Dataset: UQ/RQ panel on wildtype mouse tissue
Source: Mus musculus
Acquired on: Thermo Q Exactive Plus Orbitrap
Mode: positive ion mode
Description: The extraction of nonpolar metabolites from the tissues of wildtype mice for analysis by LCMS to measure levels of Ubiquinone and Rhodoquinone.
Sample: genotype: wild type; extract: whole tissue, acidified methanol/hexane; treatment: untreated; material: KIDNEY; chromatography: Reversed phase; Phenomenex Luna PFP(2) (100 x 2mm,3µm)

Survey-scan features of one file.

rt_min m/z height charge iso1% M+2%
4.17 708.497 1.3e5 - - -
4.17 992.705 1.1e5 1 62 27
4.17 686.543 8.9e4 1 43 -
4.18 934.567 1.5e5 1 56 25
4.18 642.507 1.1e5 - - -
4.18 944.710 1.0e5 1 56 -
4.19 648.483 1.0e5 2 65 -
4.20 706.522 1.1e5 1 42 -
4.21 619.458 8.1e4 2 73 -
4.21 612.505 7.9e4 1 39 -
4.21 635.485 7.3e4 - - -
4.22 632.485 2.2e5 - - -
4.22 603.452 1.4e5 - - -
4.22 856.522 1.4e5 1 60 -
4.23 677.501 1.0e5 2 73 -
4.24 702.215 1.2e6 1 66 53
4.24 680.475 1.2e5 - - -
4.24 685.387 8.8e4 - - -
4.24 736.045 8.5e4 2 82 -
4.24 707.025 8.1e4 - - -
4.24 822.607 7.3e4 2 70 -
4.25 603.966 1.2e5 - - -
4.25 674.517 8.8e4 1 58 -
4.25 765.066 7.1e4 2 79 -
4.26 632.987 1.6e5 1 23 -
4.28 962.632 1.8e5 1 71 24
4.29 656.515 1.0e5 1 64 -
4.30 818.681 1.9e5 1 47 -
4.30 840.659 1.5e5 1 49 26
4.30 614.624 1.1e5 - - -
4.30 633.492 9.6e4 - - -
4.31 719.548 3.0e5 2 79 -
4.31 661.507 2.8e5 2 73 -
4.31 748.569 2.7e5 2 90 -
4.31 665.451 7.4e4 1 19 -
4.32 690.527 2.9e5 2 84 -
4.33 641.367 1.6e5 1 28 -
4.33 685.401 1.1e5 - - -
4.33 893.707 1.0e5 1 72 -
4.34 830.652 8.9e4 1 59 -
4.36 777.589 2.4e5 2 85 -
4.36 679.450 1.9e5 - - -
4.36 807.112 1.4e5 2 77 -
4.36 808.673 1.1e5 - - -
4.37 776.234 6.7e5 1 77 58
4.37 806.600 2.1e5 1 52 -
4.37 835.630 1.3e5 2 82 -
4.37 778.589 1.3e5 - - -
4.38 753.542 9.2e4 1 55 -
4.39 864.651 9.3e4 2 86 -
4.40 656.228 9.3e4 1 60 45
4.42 893.693 1.2e5 1 71 -
4.42 896.726 8.5e4 1 81 -
4.42 922.722 7.6e4 1 62 -
4.43 822.643 7.2e4 1 48 -
4.49 680.614 9.1e4 1 53 -
4.50 850.253 5.1e5 1 84 74
4.50 860.605 9.8e4 1 86 50
4.51 830.639 4.8e5 - - -
4.51 888.638 3.9e5 1 60 -
4.51 672.539 2.4e5 1 46 -
4.51 816.619 1.7e5 1 55 -
4.51 712.470 1.5e5 - - -
4.51 804.627 1.2e5 - - -
4.51 824.659 1.0e5 1 58 -
4.51 934.732 9.7e4 - - -
4.51 803.599 8.8e4 - - -
4.51 954.765 8.1e4 - - -
4.51 713.463 8.0e4 - - -
4.51 695.449 7.1e4 - - -
4.52 658.542 2.4e6 1 48 15
4.52 641.515 1.7e6 1 44 15
4.52 617.515 1.6e6 1 43 -
4.52 634.542 1.0e6 1 44 12
4.52 639.496 4.8e5 1 46 -
4.52 684.555 4.6e5 1 60 -
4.52 768.542 3.9e5 - - -
4.52 835.584 3.7e5 - - -
4.52 744.563 3.1e5 1 54 -
4.52 788.503 2.7e5 - - -
4.52 679.461 2.7e5 - - -
4.52 613.481 2.7e5 1 51 17
4.52 972.736 2.6e5 1 58 -
4.52 623.501 2.4e5 - - -
4.52 738.510 2.4e5 - - -
4.52 869.703 2.3e5 - - -
4.52 740.499 2.1e5 - - -
4.52 785.664 2.1e5 - - -
4.52 601.523 2.0e5 1 39 -
4.52 689.505 2.0e5 1 53 -
4.52 615.584 1.9e5 1 41 -
4.52 766.667 1.7e5 - - -
4.52 917.700 1.6e5 - - -
4.52 994.719 1.5e5 1 64 -
4.52 677.494 1.5e5 - - -
4.52 749.514 1.4e5 - - -
4.52 668.533 1.4e5 - - -
4.52 871.719 1.3e5 - - -
4.52 848.620 1.2e5 1 81 -
4.52 776.552 1.2e5 1 77 -
4.52 870.733 1.1e5 - - -
4.52 800.663 1.1e5 - - -
4.52 965.709 1.1e5 - - -
4.52 822.624 1.0e5 1 59 -
4.52 847.740 9.9e4 - - -
4.52 960.755 9.6e4 1 64 -
4.52 631.547 9.5e4 - - -
4.52 945.726 9.3e4 - - -
4.52 798.657 9.2e4 - - -
4.52 879.755 8.6e4 - - -
4.52 821.579 8.5e4 - - -
4.52 826.682 8.5e4 - - -
4.52 820.604 8.3e4 - - -
4.52 916.686 8.1e4 - - -
4.52 685.412 7.9e4 - - -
4.52 885.688 7.7e4 - - -
4.52 678.477 7.6e4 - - -
4.52 790.558 7.3e4 - - -
4.53 832.666 1.8e6 1 56 15
4.53 810.694 1.5e6 1 54 17
4.53 691.514 4.9e5 - - -
4.53 792.586 4.8e5 - - -
4.53 807.558 4.5e5 - - -
4.53 760.585 3.9e5 1 54 -
4.53 895.725 3.6e5 - - -
4.53 603.532 3.6e5 1 38 20
4.53 792.687 3.5e5 1 61 -
4.53 758.573 3.4e5 1 59 -
4.53 705.525 2.8e5 - - -
4.53 786.598 2.8e5 1 77 -
4.53 734.566 2.7e5 - - -
4.53 784.663 2.5e5 - - -
4.53 921.739 2.4e5 - - -
4.53 919.721 2.2e5 - - -
4.53 967.721 2.2e5 1 64 -
4.53 898.788 2.1e5 - - -
4.53 974.748 1.9e5 1 62 -
4.53 630.628 1.7e5 - - -
4.53 894.727 1.7e5 - - -
4.53 808.578 1.6e5 - - -
4.53 868.697 1.5e5 - - -
4.53 867.703 1.5e5 - - -
4.53 923.753 1.5e5 1 69 -
4.53 922.756 1.4e5 - - -
4.53 848.770 1.3e5 1 50 -
4.53 928.783 1.3e5 - - -
4.53 915.697 1.2e5 - - -
4.53 911.720 1.2e5 1 53 69
4.53 706.517 1.1e5 - - -
4.53 753.558 1.1e5 - - -
4.53 996.738 1.0e5 1 60 30
4.53 796.677 1.0e5 - - -
4.53 757.629 1.0e5 - - -
4.53 910.730 9.9e4 - - -
4.53 841.665 9.5e4 1 72 94
4.53 765.514 9.4e4 - - -
4.53 771.590 9.1e4 - - -
4.53 746.586 8.9e4 - - -
4.53 892.698 8.6e4 - - -
4.53 736.529 8.3e4 1 49 -
4.53 970.734 8.3e4 1 78 -
4.53 844.661 7.9e4 - - -
4.53 858.666 7.8e4 1 77 -
4.53 957.705 7.8e4 - - -
4.53 856.654 7.2e4 - - -
4.54 686.560 6.5e5 1 50 -
4.54 936.752 5.3e5 - - -
4.54 962.774 4.5e5 1 65 32
4.54 874.795 2.9e5 1 58 -
4.54 941.705 2.5e5 1 65 -
4.54 872.784 2.0e5 - - -
4.54 900.815 2.0e5 - - -
4.54 896.750 1.9e5 1 82 -
4.54 876.814 1.8e5 - - -
4.54 902.830 1.6e5 - - -
4.54 852.699 1.5e5 - - -
4.54 607.393 1.5e5 - - -
4.54 789.533 1.3e5 - - -
4.54 720.560 1.1e5 - - -
4.54 844.647 9.1e4 1 65 -
4.54 877.797 9.1e4 - - -
4.54 788.641 7.8e4 - - -
4.54 724.521 7.3e4 - - -
4.55 700.572 5.1e5 1 52 19
4.55 812.512 1.7e5 1 49 -
4.55 718.548 9.0e4 - - -
4.56 714.593 3.0e5 1 56 -
4.56 610.633 3.0e5 1 42 -
4.56 674.533 2.2e5 - - -
4.56 772.600 1.7e5 1 63 48
4.56 719.540 1.6e5 - - -
4.56 624.606 1.3e5 - - -
4.56 728.602 1.2e5 1 63 -
4.58 939.835 2.6e5 - - -
4.58 694.545 9.3e4 - - -
4.59 961.805 1.6e5 1 64 -
4.60 647.461 1.4e5 - - -
4.60 662.600 7.5e4 - - -
4.63 644.593 1.4e5 - - -
4.63 626.592 1.0e5 1 32 -
4.64 615.495 1.0e5 - - -
4.64 641.514 8.8e4 - - -
4.64 917.721 8.8e4 - - -
4.64 636.554 8.0e4 - - -
4.64 733.555 7.3e4 - - -
4.65 916.744 9.7e4 - - -
4.65 700.553 7.8e4 - - -
4.66 702.564 3.6e5 1 22 -
4.66 696.584 1.0e5 - - -
4.66 707.516 9.4e4 - - -
4.66 778.691 9.2e4 1 52 50
4.66 618.569 9.2e4 1 51 -
4.66 814.651 9.0e4 1 65 49
4.66 800.628 8.7e4 - - -
4.66 922.739 7.5e4 - - -
4.67 924.270 3.9e5 - - -
4.67 925.270 3.7e5 1 88 51
4.67 629.565 1.2e5 - - -
4.67 679.449 1.1e5 - - -
4.67 651.537 7.3e4 1 36 22
4.68 623.386 1.1e6 1 44 12
4.68 696.473 2.1e5 1 49 17
4.68 907.706 1.2e5 - - -
4.68 934.734 9.7e4 - - -
4.68 766.532 8.7e4 1 34 -
4.69 906.714 1.4e5 - - -
4.69 861.623 9.3e4 - - -
4.70 663.454 3.2e7 1 46 12
4.70 680.480 1.1e7 1 48 12
4.70 708.511 9.0e6 1 49 13
4.70 685.434 2.9e6 1 47 12
4.70 736.541 2.9e6 1 50 14
4.70 750.521 1.3e6 1 50 21
4.70 701.409 1.2e6 1 50 19
4.70 607.390 9.8e5 1 42 9
4.70 762.556 5.4e5 1 55 29
4.70 792.596 3.4e5 1 65 -
4.70 836.570 3.1e5 1 62 23
4.70 722.514 2.4e5 1 38 104
4.70 663.219 2.1e5 1 46 -
4.70 663.688 2.1e5 1 46 -
4.70 975.769 1.8e5 1 70 -
4.70 807.401 1.2e5 1 73 -
4.70 797.380 1.2e5 - - -
4.70 774.559 9.6e4 - - -
4.70 806.401 9.2e4 - - -
4.70 706.499 9.1e4 - - -
4.70 798.365 9.0e4 1 63 25
4.70 732.939 8.0e4 - - -
4.71 731.489 4.3e5 1 53 -
4.71 726.459 2.9e5 1 51 11
4.71 892.692 1.2e5 - - -
4.71 806.569 1.1e5 1 62 -
4.71 775.554 8.7e4 1 76 -
4.72 833.593 1.6e5 1 44 -
4.72 812.705 9.4e4 - - -
4.73 632.574 1.2e5 1 43 -
4.73 936.763 8.6e4 1 68 -
4.74 761.584 7.7e4 - - -
4.75 919.715 8.0e4 - - -
4.77 728.583 2.0e5 1 55 51
4.77 690.630 9.3e4 1 50 -
4.77 733.534 7.4e4 1 66 -
4.80 704.584 4.5e5 1 48 16
4.80 678.570 1.7e5 1 44 -
4.80 725.505 1.1e5 - - -
4.81 646.614 1.3e6 1 47 12
4.81 628.603 9.0e5 1 48 14
4.81 668.596 3.3e5 1 47 -
4.81 652.547 9.8e4 - - -
4.81 615.574 7.7e4 1 50 -
4.81 666.641 7.6e4 1 41 -
4.85 620.600 4.2e5 1 47 12
4.85 602.586 3.0e5 1 34 -
4.86 764.647 9.2e4 1 50 -
4.86 790.661 9.2e4 1 52 -
4.86 769.588 8.4e4 1 59 -
4.92 998.290 1.4e5 1 86 -
4.93 660.615 1.2e5 1 47 16
4.93 732.620 1.2e5 1 49 -
4.96 706.598 5.1e5 1 50 -
4.96 711.552 2.0e5 1 45 -
4.96 727.525 1.6e5 1 52 -
4.96 708.614 9.7e4 1 35 -
4.97 680.583 6.0e5 1 47 13
4.97 685.539 2.8e5 1 51 10
4.97 701.513 2.7e5 1 54 22
4.97 616.595 2.0e5 1 40 -
4.97 634.615 2.0e5 1 45 19
4.98 877.736 7.9e4 - - -
4.98 878.747 7.4e4 - - -
4.98 851.721 7.3e4 1 84 -
4.99 610.185 2.3e6 1 60 45
4.99 937.746 1.1e5 - - -
4.99 938.764 8.5e4 - - -
5.00 911.734 1.9e5 - - -
5.00 912.753 1.8e5 - - -
5.00 865.685 1.3e5 1 61 -
5.00 631.114 1.1e5 1 56 46
5.00 885.725 1.0e5 - - -
5.01 638.660 1.3e5 - - -
5.01 860.737 1.2e5 - - -
5.01 685.419 7.3e4 1 45 -
5.02 610.626 5.1e5 1 45 -
5.02 910.734 1.3e5 - - -
5.02 766.659 9.8e4 1 61 -
5.02 771.613 9.3e4 1 56 -
5.03 652.638 8.0e4 1 39 28
5.03 828.658 7.3e4 - - -
5.04 603.523 3.8e5 1 36 14
5.04 936.749 8.6e4 - - -
5.06 797.638 1.3e5 - - -
5.07 796.644 1.4e5 - - -
5.09 670.611 2.4e5 1 52 11
5.10 648.630 1.5e6 1 50 13
5.10 630.619 1.1e6 1 44 15
5.10 604.606 2.1e5 1 45 -
5.10 612.611 1.8e5 1 43 -
5.11 622.615 2.4e5 1 50 14
5.11 941.721 9.4e4 - - -
5.11 755.552 8.5e4 1 55 -
5.12 708.617 2.4e5 1 52 -
5.12 729.545 1.7e5 - - -
5.12 713.565 1.5e5 1 45 12
5.12 734.632 1.4e5 1 54 -
5.12 890.760 7.4e4 - - -
5.13 910.740 1.9e5 - - -
5.13 884.726 1.2e5 - - -
5.13 936.734 8.7e4 - - -
5.15 915.693 2.0e5 - - -
5.15 858.716 7.7e4 - - -
5.16 938.777 8.6e4 - - -
5.17 879.755 1.3e5 1 70 -
5.17 881.685 7.3e4 - - -
5.18 893.717 5.4e5 1 59 -
5.18 891.699 3.0e5 1 57 -
5.18 919.731 3.0e5 1 60 47
5.18 853.732 2.3e5 1 59 -
5.18 682.599 2.3e5 1 48 -
5.18 703.529 1.7e5 1 55 21
5.18 687.552 1.6e5 1 44 -
5.18 933.686 9.8e4 - - -
5.18 908.684 8.0e4 - - -
5.19 888.766 3.7e5 - - -
5.19 862.752 2.4e5 - - -
5.19 839.674 1.4e5 1 59 -
5.19 992.770 1.1e5 1 61 -
5.19 827.720 9.3e4 - - -
5.19 824.656 8.1e4 - - -
5.19 813.665 7.2e4 - - -
5.20 865.687 2.4e5 1 58 -
5.20 863.772 1.2e5 - - -
5.20 940.798 1.1e5 - - -
5.21 917.715 2.9e5 1 59 -
5.21 913.765 2.3e5 - - -
5.21 860.737 2.2e5 1 63 -
5.21 836.739 1.1e5 - - -
5.21 939.778 8.9e4 - - -
5.22 834.725 1.4e5 1 50 -
5.22 921.724 1.3e5 1 54 -
5.22 884.714 7.7e4 - - -
5.23 887.757 1.9e5 - - -
5.24 906.786 7.6e4 - - -
5.25 902.760 8.1e4 1 63 -
5.25 876.759 8.0e4 - - -
5.26 942.756 2.6e5 1 85 39
5.26 947.709 8.6e4 1 74 -
5.26 963.672 8.2e4 - - -
5.28 636.631 1.4e5 1 44 -
5.28 618.620 9.8e4 1 45 23
5.30 918.732 1.0e5 - - -
5.32 838.759 1.3e5 - - -
5.32 844.712 9.8e4 1 42 -
5.32 936.742 8.6e4 - - -
5.32 829.736 7.4e4 1 51 22
5.33 869.721 5.1e5 1 62 27
5.33 864.768 4.3e5 1 49 -
5.33 885.696 1.6e5 - - -
5.33 638.659 1.4e5 - - -
5.34 684.204 1.4e6 1 65 52
5.34 892.739 3.4e5 - - -
5.34 601.525 9.9e4 1 43 -
5.34 938.759 9.5e4 - - -
5.35 921.748 3.6e5 1 63 33
5.35 881.779 1.1e5 - - -
5.36 890.783 5.7e5 - - -
5.36 855.752 1.8e5 1 63 15
5.36 793.611 1.4e5 - - -
5.37 895.734 7.3e5 1 61 27
5.37 866.716 1.9e5 - - -
5.37 794.619 1.7e5 1 44 -
5.37 710.629 8.7e4 - - -
5.37 861.761 7.4e4 - - -
5.38 615.579 5.8e5 1 47 10
5.38 912.760 2.8e5 1 53 -
5.38 843.708 1.7e5 - - -
5.38 840.705 1.1e5 - - -
5.39 892.713 4.5e5 - - -
5.39 886.751 4.1e5 - - -
5.39 887.769 2.5e5 - - -
